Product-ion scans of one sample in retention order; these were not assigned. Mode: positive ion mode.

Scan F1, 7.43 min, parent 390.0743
#m/z, int
135.0107, 0.05
208.9073, 0.05
209.0224, 0.09
236.0232, 0.09
237.0170, 0.17
253.0252, 0.06
254.0367, 0.05
281.0184, 0.08
301.0283, 1.00
302.0327, 0.16

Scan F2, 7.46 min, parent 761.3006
#m/z, int
110.0690, 0.21
120.0789, 0.40
129.1001, 0.53
136.0750, 0.33
159.0905, 0.16
228.1309, 0.15
244.1326, 0.15
299.1379, 1.00
475.1700, 0.59
476.1737, 0.15

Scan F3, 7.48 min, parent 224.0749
#m/z, int
93.0298, 0.09
107.0460, 0.09
121.0276, 0.20
121.0744, 0.08
122.0279, 0.09
149.0216, 1.00
150.0233, 0.12
152.0255, 0.08
158.1096, 0.08
177.0546, 0.10

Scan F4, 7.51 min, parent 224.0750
#m/z, int
93.0298, 0.14
101.9621, 0.11
121.0302, 0.09
135.0569, 0.09
149.0216, 1.00
156.9047, 0.08
158.8128, 0.08
170.9817, 0.08
178.0691, 0.12
179.0865, 0.11

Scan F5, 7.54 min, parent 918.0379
#m/z, int
120.0799, 1.00
129.1015, 0.56
136.0749, 0.82
157.1319, 0.23
159.0904, 0.24
201.1208, 0.27
227.1760, 0.20
244.0910, 0.44
326.1719, 0.21
794.4056, 0.22

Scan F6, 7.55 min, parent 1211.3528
#m/z, int
120.0784, 0.77
129.1001, 0.66
136.0737, 1.00
159.0877, 0.70
213.1577, 0.49
284.1190, 0.35
388.1486, 0.46
421.1650, 0.38
501.2320, 0.43
616.1801, 0.50

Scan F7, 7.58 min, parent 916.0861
#m/z, int
114.0536, 0.26
120.0801, 0.67
129.1015, 0.80
136.0742, 1.00
159.0898, 0.44
171.1110, 0.27
185.1256, 0.25
201.1209, 0.32
214.1560, 0.28
244.0931, 0.28

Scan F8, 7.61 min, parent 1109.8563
#m/z, int
110.0695, 0.56
120.0806, 0.72
129.1018, 1.00
136.0746, 0.84
138.0530, 0.45
159.0890, 0.92
200.1010, 0.92
204.0856, 0.39
226.1164, 0.39
240.1334, 0.47

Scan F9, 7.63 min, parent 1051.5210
#m/z, int
120.0780, 0.68
126.0528, 0.35
129.1024, 1.00
136.0750, 0.46
155.0747, 0.35
159.0898, 0.78
168.0676, 0.32
173.0888, 0.36
201.1213, 0.43
204.0824, 0.51

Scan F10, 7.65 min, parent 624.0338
#m/z, int
393.9681, 0.04
413.9743, 0.03
475.9915, 0.03
477.9877, 0.07
540.0048, 0.12
558.0153, 0.05
622.0292, 1.00

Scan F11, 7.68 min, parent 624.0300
#m/z, int
477.9876, 0.05
540.0049, 0.11
558.0144, 0.04
622.0292, 1.00

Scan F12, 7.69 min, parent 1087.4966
#m/z, int
120.0799, 0.99
129.1013, 1.00
136.0728, 0.45
159.0929, 0.46
215.1392, 0.40
242.1521, 0.39
259.1052, 0.55
716.9528, 0.49
773.4847, 0.43
823.5067, 0.58

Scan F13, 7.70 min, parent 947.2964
#m/z, int
120.0799, 0.80
129.1002, 1.00
136.0749, 0.75
159.0904, 0.37
201.1236, 0.26
213.0863, 0.26
215.1360, 0.44
221.1253, 0.29
258.1467, 0.31
259.1078, 0.44

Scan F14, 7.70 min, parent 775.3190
#m/z, int
120.0791, 0.73
129.1016, 0.62
136.0746, 0.47
159.0904, 0.23
187.1039, 0.23
217.1318, 0.24
233.1647, 0.27
299.1353, 0.23
313.1529, 1.00
314.1568, 0.25

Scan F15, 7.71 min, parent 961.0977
#m/z, int
120.0793, 1.00
129.1008, 0.92
136.0737, 0.50
159.0913, 0.56
169.0929, 0.35
185.1639, 0.40
204.0856, 0.52
243.1296, 0.58
272.1585, 0.45
344.1852, 0.38

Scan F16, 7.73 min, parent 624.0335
#m/z, int
413.9776, 0.03
475.9942, 0.03
477.9876, 0.05
540.0056, 0.14
558.0160, 0.04
622.0291, 1.00

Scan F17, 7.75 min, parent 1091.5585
#m/z, int
120.0785, 0.82
129.1000, 1.00
136.0752, 0.45
200.1037, 0.45
201.1234, 0.42
204.0836, 0.47
240.0966, 0.44
240.1329, 0.47
328.1584, 0.49
828.0950, 0.42

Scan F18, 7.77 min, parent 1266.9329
#m/z, int
110.0708, 0.66
120.0786, 0.43
129.1001, 0.55
136.0748, 0.59
138.0546, 0.67
141.1014, 0.51
186.0745, 0.35
204.0861, 1.00
326.1722, 0.40
366.1417, 0.47

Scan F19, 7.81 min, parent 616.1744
#m/z, int
498.1451, 0.05
499.1571, 0.03
544.1451, 0.03
555.1684, 0.03
556.1594, 0.03
557.1627, 0.52
558.1636, 0.12
559.1639, 0.05
614.1766, 0.07
616.1737, 1.00

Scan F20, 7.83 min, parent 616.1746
#m/z, int
187.1061, 0.04
437.1923, 0.04
498.1428, 0.04
555.1655, 0.03
556.1686, 0.04
557.1608, 0.46
558.1639, 0.17
559.1747, 0.05
614.1808, 0.05
616.1753, 1.00

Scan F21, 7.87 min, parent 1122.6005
#m/z, int
120.0805, 0.70
129.1011, 1.00
136.0735, 0.44
138.0527, 0.66
168.0627, 0.53
204.0835, 0.57
244.0917, 0.64
326.1711, 0.45
366.1351, 0.58
487.3192, 0.49

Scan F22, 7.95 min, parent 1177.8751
#m/z, int
120.0792, 1.00
126.0562, 0.36
129.1008, 0.79
138.0530, 0.52
168.0639, 0.35
204.0829, 0.60
301.1509, 0.35
631.4106, 0.42
716.4446, 0.44
1047.0953, 0.35

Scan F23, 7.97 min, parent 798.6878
#m/z, int
110.0698, 0.27
120.0792, 0.78
129.1008, 1.00
136.0740, 0.36
141.1018, 0.18
159.0899, 0.32
169.1342, 0.16
197.1274, 0.17
201.1202, 0.32
229.1146, 0.21

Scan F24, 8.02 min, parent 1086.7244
#m/z, int
120.0792, 0.70
129.1015, 1.00
138.0547, 0.43
198.0819, 0.32
204.0849, 0.30
216.0954, 0.59
259.1060, 0.36
716.4481, 0.39
716.9457, 0.32
1047.1046, 0.30

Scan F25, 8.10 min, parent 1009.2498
#m/z, int
102.0540, 0.36
120.0796, 0.91
129.1010, 1.00
187.0693, 0.31
216.0956, 0.38
242.1485, 0.33
259.1052, 0.28
716.9397, 0.28
823.5095, 0.29
824.0128, 0.52

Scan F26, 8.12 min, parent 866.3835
#m/z, int
120.0792, 1.00
129.1005, 0.55
136.0739, 0.24
159.0893, 0.65
169.1320, 0.22
185.0898, 0.21
197.1260, 0.28
197.1621, 0.23
240.1327, 0.25
271.1058, 0.20

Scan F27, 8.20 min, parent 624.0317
#m/z, int
393.9695, 0.03
455.9849, 0.03
475.9937, 0.03
477.9886, 0.05
540.0045, 0.14
558.0164, 0.05
622.0285, 1.00

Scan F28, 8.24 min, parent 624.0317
#m/z, int
393.9691, 0.04
475.9928, 0.04
477.9874, 0.06
540.0042, 0.12
558.0155, 0.05
622.0288, 1.00

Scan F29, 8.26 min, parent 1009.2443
#m/z, int
102.0536, 0.22
103.0535, 0.21
120.0795, 1.00
129.1008, 0.59
159.0903, 0.20
173.1262, 0.20
197.1247, 0.20
215.1407, 0.21
231.0984, 0.24
259.1064, 0.22

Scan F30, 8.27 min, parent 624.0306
#m/z, int
393.9696, 0.03
455.9860, 0.03
475.9922, 0.04
477.9888, 0.05
540.0051, 0.13
558.0158, 0.04
622.0290, 1.00

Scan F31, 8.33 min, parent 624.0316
#m/z, int
393.9692, 0.04
455.9851, 0.03
475.9905, 0.03
477.9881, 0.05
540.0043, 0.14
558.0148, 0.05
622.0286, 1.00

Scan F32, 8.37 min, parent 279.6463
#m/z, int
104.1070, 0.24
110.9736, 0.20
118.9190, 0.33
124.9987, 0.43
136.9308, 0.20
149.0214, 0.27
162.9451, 0.47
166.0620, 0.32
184.0697, 1.00
198.9697, 0.26

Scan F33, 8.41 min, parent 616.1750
#m/z, int
271.1467, 0.11
313.1529, 0.20
313.2713, 0.24
314.1598, 0.13
315.1627, 0.15
344.7362, 0.10
557.1626, 0.33
558.1616, 0.22
559.1703, 0.13
616.1707, 1.00

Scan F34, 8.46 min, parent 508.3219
#m/z, int
100.9079, 0.06
115.1029, 0.05
124.9939, 0.14
145.0993, 0.06
152.0454, 0.09
184.0660, 1.00
185.0713, 0.11
235.1022, 0.05
367.0239, 0.07
426.7761, 0.06

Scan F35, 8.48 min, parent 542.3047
#m/z, int
104.1031, 0.30
124.9951, 0.05
146.9766, 0.28
184.0666, 0.75
185.0713, 0.05
337.2614, 0.14
483.2330, 1.00
484.2355, 0.23
485.2382, 0.06
542.3031, 0.18

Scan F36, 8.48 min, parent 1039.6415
#m/z, int
104.1029, 0.12
184.0668, 0.27
502.3117, 0.06
520.3234, 1.00
521.3267, 0.30
522.3284, 0.05
1039.6412, 0.13

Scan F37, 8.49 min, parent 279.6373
#m/z, int
104.1033, 0.58
112.9875, 0.50
118.9161, 0.19
124.9956, 0.20
136.9265, 0.33
162.9413, 0.58
180.9503, 0.59
184.0652, 1.00
192.9496, 0.29
198.9585, 0.21

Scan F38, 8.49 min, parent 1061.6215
#m/z, int
104.1033, 0.30
184.0664, 0.09
483.2317, 0.40
484.2346, 0.10
485.2379, 0.03
520.3223, 0.12
542.3041, 1.00
543.3079, 0.27
544.3181, 0.07
1061.6194, 0.09

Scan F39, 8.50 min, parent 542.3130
#m/z, int
104.1046, 0.35
124.9968, 0.06
146.9792, 0.17
184.0699, 1.00
185.0727, 0.04
337.2663, 0.09
483.2398, 0.73
484.2420, 0.19
485.2440, 0.04
542.3116, 0.08

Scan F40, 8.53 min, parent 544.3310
#m/z, int
104.1046, 0.18
124.9969, 0.07
184.0698, 1.00
185.0720, 0.06
483.2394, 0.08
526.3193, 0.05
544.3306, 0.14

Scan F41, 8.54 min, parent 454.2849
#m/z, int
109.0982, 0.05
137.1295, 0.05
239.2326, 0.07
257.2407, 0.11
258.2487, 0.03
282.2736, 0.09
313.2672, 1.00
314.2710, 0.27
315.2708, 0.04

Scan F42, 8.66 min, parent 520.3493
#m/z, int
104.1085, 0.21
125.0013, 0.06
146.9835, 0.08
184.0761, 1.00
185.0796, 0.07
313.2787, 0.08
459.2556, 0.31
460.2591, 0.08
518.3295, 0.04
520.3477, 0.12

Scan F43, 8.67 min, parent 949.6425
#m/z, int
104.1079, 0.10
184.0760, 0.20
478.3376, 0.04
496.3492, 1.00
497.3521, 0.24
498.3539, 0.05

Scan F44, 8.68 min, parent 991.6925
#m/z, int
104.1084, 0.14
184.0765, 0.28
478.3374, 0.06
496.3505, 1.00
497.3519, 0.31
498.3536, 0.04
991.6922, 0.17

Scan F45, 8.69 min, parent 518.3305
#m/z, int
104.1080, 0.35
146.9834, 0.24
184.0756, 0.34
313.2772, 0.25
314.2827, 0.04
415.2274, 0.03
459.2563, 1.00
460.2584, 0.21
461.2605, 0.05
518.3299, 0.15

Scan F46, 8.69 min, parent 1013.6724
#m/z, int
104.1081, 0.32
184.0745, 0.08
459.2549, 0.34
460.2581, 0.08
496.3475, 0.16
497.3498, 0.04
518.3303, 1.00
519.3332, 0.25
520.3453, 0.11
1013.6727, 0.15

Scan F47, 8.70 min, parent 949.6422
#m/z, int
104.1081, 0.08
184.0754, 0.28
478.3362, 0.05
496.3484, 1.00
497.3509, 0.24
498.3524, 0.06

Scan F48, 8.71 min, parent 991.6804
#m/z, int
104.1072, 0.13
184.0741, 0.25
478.3316, 0.06
496.3441, 1.00
497.3457, 0.29
498.3472, 0.04
991.6794, 0.14

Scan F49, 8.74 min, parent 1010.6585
#m/z, int
104.1074, 0.27
120.0805, 0.04
129.1024, 0.04
216.1019, 0.03
459.2529, 0.33
460.2556, 0.06
496.3448, 0.09
518.3267, 1.00
519.3294, 0.18

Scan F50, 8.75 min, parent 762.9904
#m/z, int
104.1073, 1.00
129.1034, 0.19
184.0768, 0.33
459.2514, 0.54
460.2577, 0.19
478.3352, 0.27
485.7751, 0.21
515.3209, 0.37
515.8214, 0.30
518.3275, 0.85

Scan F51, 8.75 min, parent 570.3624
#m/z, int
104.1074, 0.20
125.0007, 0.07
184.0745, 1.00
185.0776, 0.07
213.1618, 0.03
509.2615, 0.04
552.3531, 0.04
570.3619, 0.18

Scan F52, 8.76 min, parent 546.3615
#m/z, int
104.1078, 0.14
125.0008, 0.06
184.0750, 1.00
185.0784, 0.08
258.1126, 0.04
528.3544, 0.04
546.3603, 0.15

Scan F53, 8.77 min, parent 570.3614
#m/z, int
104.1075, 0.28
125.0012, 0.06
166.0613, 0.04
184.0751, 1.00
185.0768, 0.08
478.3259, 0.04
509.2695, 0.08
552.3557, 0.04
553.3525, 0.05
570.3646, 0.14

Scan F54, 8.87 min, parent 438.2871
#m/z, int
155.0054, 0.07
266.2767, 1.00
267.2799, 0.19
284.2863, 0.25
285.2897, 0.05
364.2507, 0.06
420.2756, 0.06
438.2859, 0.07

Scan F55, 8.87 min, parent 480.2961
#m/z, int
104.1037, 0.17
124.9949, 0.06
155.0046, 0.09
184.0672, 0.21
216.0563, 0.03
265.2432, 0.03
308.2849, 0.15
309.2904, 0.04
339.2793, 1.00
340.2825, 0.18

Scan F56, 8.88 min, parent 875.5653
#m/z, int
129.0981, 0.05
159.0840, 0.05
266.2764, 0.33
267.2775, 0.06
284.2866, 0.18
364.2497, 0.06
420.2754, 0.19
438.2859, 1.00
439.2888, 0.20
440.2923, 0.05

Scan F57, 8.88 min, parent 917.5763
#m/z, int
120.0775, 0.16
129.0976, 0.26
266.2750, 0.20
339.2792, 1.00
340.2832, 0.23
438.2857, 0.62
439.2895, 0.13
462.2847, 0.16
480.2945, 0.77
481.2991, 0.22

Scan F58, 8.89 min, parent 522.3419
#m/z, int
104.1034, 0.14
124.9955, 0.06
184.0681, 1.00
185.0706, 0.05
504.3313, 0.03
522.3408, 0.14

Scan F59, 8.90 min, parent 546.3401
#m/z, int
104.1027, 0.28
146.9762, 0.08
184.0674, 1.00
185.0700, 0.07
339.2776, 0.09
363.2783, 0.09
485.2507, 0.49
486.2519, 0.20
544.3203, 0.08
546.3386, 0.27

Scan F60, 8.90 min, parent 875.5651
#m/z, int
120.0753, 0.07
129.0969, 0.14
184.0680, 0.09
266.2767, 0.29
267.2802, 0.11
284.2856, 0.25
420.2774, 0.15
438.2859, 1.00
439.2870, 0.27
440.2903, 0.05

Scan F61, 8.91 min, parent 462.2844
#m/z, int
145.9911, 0.15
176.9857, 0.75
193.7817, 0.14
194.9977, 0.19
266.2794, 0.27
290.2716, 0.19
337.2605, 0.24
391.1364, 0.16
417.2238, 1.00
418.2255, 0.52

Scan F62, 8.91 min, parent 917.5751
#m/z, int
129.0976, 0.29
184.0665, 0.23
266.2740, 0.29
339.2797, 1.00
340.2815, 0.36
438.2857, 0.77
462.2830, 0.37
480.2932, 0.82
481.2960, 0.36
481.3358, 0.26

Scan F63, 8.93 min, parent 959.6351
#m/z, int
104.1056, 0.15
184.0706, 0.30
185.0755, 0.04
480.3320, 0.03
504.3403, 0.05
522.3497, 1.00
523.3518, 0.36
524.3541, 0.08

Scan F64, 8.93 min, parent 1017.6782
#m/z, int
104.1049, 0.27
184.0698, 0.37
478.3233, 0.08
496.3333, 0.75
497.3368, 0.15
504.3362, 0.10
522.3486, 1.00
523.3506, 0.31
524.3517, 0.07
1017.6846, 0.16

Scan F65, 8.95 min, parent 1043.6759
#m/z, int
104.1036, 0.13
184.0673, 0.29
504.3312, 0.04
522.3405, 1.00
523.3443, 0.26
524.3462, 0.04
544.3217, 0.04
1043.6771, 0.12

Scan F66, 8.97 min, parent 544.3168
#m/z, int
104.1027, 0.37
146.9751, 0.26
184.0652, 0.54
339.2764, 0.13
340.2782, 0.04
441.2163, 0.04
485.2442, 1.00
486.2470, 0.23
487.2521, 0.06
544.3174, 0.19

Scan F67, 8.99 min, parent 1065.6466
#m/z, int
104.1037, 0.19
136.0683, 0.17
184.0666, 0.28
485.2458, 0.45
496.3227, 0.15
522.3394, 0.38
544.3175, 1.00
545.3204, 0.21
546.3315, 0.17
1065.6534, 0.13

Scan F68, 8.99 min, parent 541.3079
#m/z, int
104.1024, 0.47
146.9761, 0.18
184.0653, 0.25
240.0920, 0.07
339.2748, 0.12
340.2755, 0.05
485.2452, 1.00
486.2491, 0.20
492.3421, 0.05
504.3271, 0.07

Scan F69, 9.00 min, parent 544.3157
#m/z, int
104.1023, 0.35
124.9958, 0.05
146.9755, 0.20
184.0649, 0.68
339.2737, 0.15
340.2778, 0.07
485.2437, 1.00
486.2484, 0.23
528.3237, 0.07
544.3138, 0.12

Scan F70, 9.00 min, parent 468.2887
#m/z, int
109.0939, 0.16
123.1095, 0.07
151.1362, 0.06
152.0508, 0.06
296.2794, 0.12
296.3191, 0.06
297.2855, 0.09
327.2755, 1.00
328.2784, 0.28
328.3133, 0.07

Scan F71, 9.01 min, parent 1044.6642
#m/z, int
104.1027, 0.21
120.0728, 0.12
129.0944, 0.10
136.0674, 0.11
184.0649, 0.36
213.0728, 0.12
339.2732, 0.13
522.3324, 1.00
523.3323, 0.36
1044.6589, 0.10

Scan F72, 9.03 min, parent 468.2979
#m/z, int
90.0290, 0.05
135.0266, 0.05
141.1250, 0.05
155.0054, 0.07
173.0166, 0.07
293.2840, 0.07
296.2862, 0.20
327.2818, 1.00
328.2847, 0.30
419.4738, 0.05

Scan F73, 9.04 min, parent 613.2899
#m/z, int
201.0656, 0.06
300.1414, 0.08
301.9841, 0.05
313.1469, 1.00
313.2655, 0.11
314.1501, 0.11
314.2602, 0.07
486.6997, 0.05
507.2515, 0.05
557.1510, 0.09

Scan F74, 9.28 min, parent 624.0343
#m/z, int
331.9512, 0.03
393.9707, 0.03
455.9866, 0.04
475.9926, 0.04
477.9871, 0.05
540.0051, 0.13
558.0151, 0.05
622.0291, 1.00
624.0325, 0.04

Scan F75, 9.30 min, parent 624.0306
#m/z, int
393.9702, 0.03
455.9846, 0.03
475.9902, 0.04
477.9898, 0.05
540.0042, 0.13
558.0143, 0.05
622.0286, 1.00

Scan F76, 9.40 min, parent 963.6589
#m/z, int
216.0683, 0.08
310.3169, 0.12
341.3103, 0.96
342.3123, 0.23
421.2786, 0.21
464.3224, 0.24
465.3228, 0.10
482.3322, 1.00
483.3334, 0.17
524.3762, 0.07

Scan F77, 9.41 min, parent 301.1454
#m/z, int
104.1079, 0.32
118.9220, 0.23
121.0148, 0.72
136.9325, 1.00
137.0089, 0.29
139.0336, 0.27
154.9429, 0.53
162.9501, 0.34
184.0771, 0.40
228.9790, 0.22

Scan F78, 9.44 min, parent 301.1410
#m/z, int
112.9886, 0.23
125.0005, 0.23
131.0838, 0.22
136.9304, 1.00
154.9405, 0.32
158.0366, 0.22
162.9450, 0.38
184.0718, 0.69
192.9574, 0.38
210.9673, 0.26

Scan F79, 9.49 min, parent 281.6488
#m/z, int
104.0977, 0.05
118.9186, 0.04
121.0216, 0.18
122.0259, 0.05
149.0158, 1.00
150.0198, 0.40
151.0196, 0.05
162.9370, 0.08
180.9478, 0.04
184.0635, 0.04

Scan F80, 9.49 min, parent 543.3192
#m/z, int
104.1008, 0.43
146.9745, 0.12
184.0620, 0.06
247.1900, 0.06
341.2888, 0.19
342.2864, 0.05
487.2578, 1.00
488.2548, 0.10
506.3326, 0.13
514.2949, 0.04

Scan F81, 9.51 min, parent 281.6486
#m/z, int
112.9870, 0.06
118.9163, 0.06
121.0224, 0.13
136.9240, 0.12
149.0159, 1.00
150.0194, 0.35
151.0212, 0.08
162.9374, 0.09
180.9494, 0.06
184.0637, 0.10

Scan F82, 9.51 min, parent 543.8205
#m/z, int
104.1018, 0.38
105.1027, 0.07
146.9736, 0.20
184.0645, 0.10
247.1953, 0.07
341.2854, 0.15
443.2334, 0.07
487.2572, 1.00
488.2605, 0.19
507.3474, 0.07

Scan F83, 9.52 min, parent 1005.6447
#m/z, int
104.1024, 0.23
120.0739, 0.22
129.0960, 0.25
136.0695, 0.18
184.0638, 0.31
187.1328, 0.19
331.0641, 0.15
385.1985, 0.15
524.3471, 1.00
525.3478, 0.42

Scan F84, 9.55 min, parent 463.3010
#m/z, int
168.0623, 0.07
243.1204, 0.09
294.3147, 0.59
312.3236, 0.20
312.3720, 0.07
325.8473, 0.07
341.2318, 0.07
377.1978, 0.09
448.3111, 0.10
463.2992, 1.00

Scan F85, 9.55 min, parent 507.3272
#m/z, int
109.0974, 0.16
155.0082, 0.16
176.9925, 0.24
195.0037, 0.35
313.2735, 0.17
336.3228, 0.27
337.2704, 0.66
367.3216, 0.73
368.3254, 0.21
507.3291, 1.00

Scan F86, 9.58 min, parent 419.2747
#m/z, int
109.1015, 0.08
121.0657, 0.05
159.0058, 0.06
162.9909, 0.06
163.1520, 0.06
169.0248, 0.11
187.1560, 0.08
189.1592, 0.07
358.0086, 0.05
419.2735, 1.00

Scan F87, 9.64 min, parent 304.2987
#m/z, int
136.9293, 0.12
144.9769, 0.08
169.0145, 0.10
172.0151, 0.08
198.9229, 0.07
208.9296, 0.10
210.9666, 0.11
228.9745, 0.12
287.2487, 0.08
304.2975, 1.00

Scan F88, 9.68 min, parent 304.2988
#m/z, int
104.1084, 0.12
104.9830, 0.09
133.0913, 0.08
136.9308, 0.10
151.0077, 0.08
154.9382, 0.10
174.1466, 0.08
188.9223, 0.08
228.9717, 0.08
304.2980, 1.00

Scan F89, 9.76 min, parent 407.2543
#m/z, int
94.9919, 0.12
112.9994, 0.16
114.0001, 0.14
128.0737, 0.14
129.9658, 0.12
133.0844, 0.14
134.0885, 0.22
169.0264, 1.00
241.9463, 0.13
244.1466, 0.13

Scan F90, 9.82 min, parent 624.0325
#m/z, int
393.9713, 0.03
455.9882, 0.03
477.9879, 0.06
540.0058, 0.13
558.0135, 0.05
622.0286, 1.00

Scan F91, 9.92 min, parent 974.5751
#m/z, int
106.0482, 0.20
129.1005, 0.17
260.0506, 0.13
341.3043, 1.00
342.3062, 0.17
421.2708, 0.33
508.3034, 0.37
509.3073, 0.10
526.3125, 0.33
772.9935, 0.09

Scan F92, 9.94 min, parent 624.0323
#m/z, int
393.9697, 0.03
413.9730, 0.03
455.9862, 0.03
477.9887, 0.05
540.0058, 0.14
558.0148, 0.05
622.0290, 1.00
624.0314, 0.03

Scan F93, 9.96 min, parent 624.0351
#m/z, int
393.9707, 0.05
415.9721, 0.04
455.9871, 0.03
475.9944, 0.03
477.9889, 0.06
540.0052, 0.13
558.0149, 0.05
622.0293, 1.00

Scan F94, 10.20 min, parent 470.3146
#m/z, int
112.9980, 0.57
124.9326, 0.19
134.9793, 0.20
156.9583, 0.27
169.0229, 1.00
313.2679, 0.74
314.2669, 0.15
337.2628, 0.20
339.2851, 0.18
437.1954, 0.34

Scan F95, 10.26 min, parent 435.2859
#m/z, int
112.9990, 0.63
121.0988, 0.10
163.1512, 0.07
169.0258, 1.00
169.1028, 0.06
170.0272, 0.08
198.9935, 0.06
217.1951, 0.10
325.2691, 0.17
339.2879, 0.09

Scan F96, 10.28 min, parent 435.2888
#m/z, int
112.9997, 0.84
121.0985, 0.07
135.1187, 0.12
155.0098, 0.10
167.0961, 0.06
169.0256, 1.00
177.1646, 0.06
248.2470, 0.06
339.2896, 0.12
340.3374, 0.06

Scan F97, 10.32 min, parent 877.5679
#m/z, int
112.9988, 0.10
169.0276, 1.00
187.0389, 0.11
313.2765, 0.56
314.2800, 0.22
339.2924, 0.42
340.2981, 0.11
341.3069, 0.25
407.2609, 0.18
447.2532, 0.11

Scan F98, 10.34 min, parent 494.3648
#m/z, int
113.0011, 0.18
155.0091, 0.10
169.0274, 0.15
184.0752, 0.36
322.3491, 1.00
323.3526, 0.48
337.2738, 0.10
339.2928, 0.36
340.3622, 0.35
476.3542, 0.11

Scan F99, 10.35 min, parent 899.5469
#m/z, int
129.1037, 0.25
134.9825, 0.16
169.0265, 0.45
339.2939, 0.48
341.3000, 0.17
447.2526, 1.00
448.2555, 0.20
473.2663, 0.80
474.2781, 0.17
475.2849, 0.81

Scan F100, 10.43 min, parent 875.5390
#m/z, int
169.0242, 1.00
313.2715, 0.63
314.2762, 0.17
337.2721, 0.12
339.2882, 0.93
340.2909, 0.25
407.2529, 0.38
433.2686, 0.23
447.2445, 0.28
448.2483, 0.13

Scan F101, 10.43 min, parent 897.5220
#m/z, int
134.9804, 0.15
169.0240, 0.41
187.0339, 0.11
339.2868, 0.54
433.2648, 0.12
447.2456, 1.00
448.2494, 0.20
473.2615, 0.94
474.2651, 0.31
475.2748, 0.19

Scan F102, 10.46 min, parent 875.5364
#m/z, int
169.0243, 1.00
313.2715, 0.54
314.2756, 0.10
339.2875, 0.48
340.2894, 0.16
341.3014, 0.11
407.2536, 0.23
433.2711, 0.15
447.2438, 0.11
448.2481, 0.11

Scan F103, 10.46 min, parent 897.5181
#m/z, int
134.9826, 0.10
169.0250, 0.51
337.2726, 0.07
339.2867, 0.56
433.2667, 0.22
447.2458, 0.86
448.2514, 0.18
473.2607, 1.00
474.2644, 0.21
475.2744, 0.16

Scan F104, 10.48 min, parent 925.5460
#m/z, int
134.9805, 0.05
169.0251, 0.03
339.2854, 0.05
473.2612, 1.00
474.2631, 0.31
475.2736, 0.22
476.2786, 0.04

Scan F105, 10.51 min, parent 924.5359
#m/z, int
134.9798, 0.04
339.2847, 0.08
471.2426, 0.04
473.2600, 1.00
474.2627, 0.26
475.2738, 0.15

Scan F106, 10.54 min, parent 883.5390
#m/z, int
112.9976, 0.17
120.0785, 0.16
129.1007, 0.17
169.0233, 1.00
247.2439, 0.12
259.0987, 0.10
265.2481, 0.11
339.2857, 0.32
433.2666, 0.20
473.2568, 0.11

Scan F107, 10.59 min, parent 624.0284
#m/z, int
393.9649, 0.04
413.9712, 0.03
415.9655, 0.03
475.9861, 0.03
477.9851, 0.06
540.0001, 0.13
558.0120, 0.04
622.0225, 1.00

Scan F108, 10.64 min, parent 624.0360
#m/z, int
393.9702, 0.04
455.9878, 0.03
477.9891, 0.04
540.0062, 0.12
558.0154, 0.05
622.0301, 1.00
624.0344, 0.03

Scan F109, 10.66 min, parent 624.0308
#m/z, int
393.9675, 0.03
475.9900, 0.03
477.9867, 0.04
540.0032, 0.13
558.0113, 0.03
622.0266, 1.00

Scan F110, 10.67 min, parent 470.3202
#m/z, int
112.9992, 0.27
134.9792, 0.21
169.0242, 0.72
187.0361, 0.10
209.0163, 0.22
313.2676, 0.28
339.2877, 1.00
340.2902, 0.33
341.2999, 0.16
379.2783, 0.17

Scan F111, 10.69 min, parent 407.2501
#m/z, int
94.9928, 0.05
112.9972, 0.97
115.0033, 0.04
149.1698, 0.05
161.0863, 0.05
169.0229, 1.00
170.0268, 0.14
226.1207, 0.07
295.2371, 0.05
321.2349, 0.05

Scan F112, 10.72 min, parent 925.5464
#m/z, int
134.9786, 0.09
339.2853, 0.11
473.2614, 1.00
474.2642, 0.36
475.2752, 0.21
476.2782, 0.05

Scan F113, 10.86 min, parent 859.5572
#m/z, int
113.0008, 0.26
169.0276, 1.00
170.0296, 0.23
187.0368, 0.11
339.2917, 0.51
340.2973, 0.13
341.3077, 0.11
433.2784, 0.16
435.2864, 0.11
447.2533, 0.15

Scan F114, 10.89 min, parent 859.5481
#m/z, int
112.9994, 0.11
169.0250, 1.00
265.2526, 0.07
297.2851, 0.08
339.2881, 0.43
340.2910, 0.15
341.3025, 0.12
433.2682, 0.11
434.2681, 0.07
447.2452, 0.10

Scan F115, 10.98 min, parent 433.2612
#m/z, int
112.9965, 0.64
135.1138, 0.05
139.0119, 0.05
158.9715, 0.25
160.9682, 0.15
169.0215, 1.00
170.0265, 0.05
191.0008, 0.09
337.2591, 0.07
431.2401, 0.16

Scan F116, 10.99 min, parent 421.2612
#m/z, int
95.0849, 0.10
98.9808, 0.13
112.9962, 0.71
149.1280, 0.09
155.0050, 0.44
156.0090, 0.09
169.0207, 1.00
265.2419, 0.10
311.2430, 0.09
313.2652, 0.16

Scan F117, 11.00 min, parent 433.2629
#m/z, int
112.9973, 0.88
129.0668, 0.09
155.0052, 0.09
158.9723, 0.55
159.9784, 0.07
160.9690, 0.34
169.0222, 1.00
275.0331, 0.22
277.0293, 0.12
431.2474, 0.09

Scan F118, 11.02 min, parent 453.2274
#m/z, int
95.0819, 0.07
112.9971, 0.78
169.0219, 1.00
170.0255, 0.07
187.0312, 0.12
265.2467, 0.09
339.2828, 0.68
340.2859, 0.27
341.2962, 0.36
342.3007, 0.08

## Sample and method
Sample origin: Homo sapiens
Acquired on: maXis
Sample: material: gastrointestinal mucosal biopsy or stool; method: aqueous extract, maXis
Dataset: Human dataset
Keywords: Human, Gastrointestinal tract
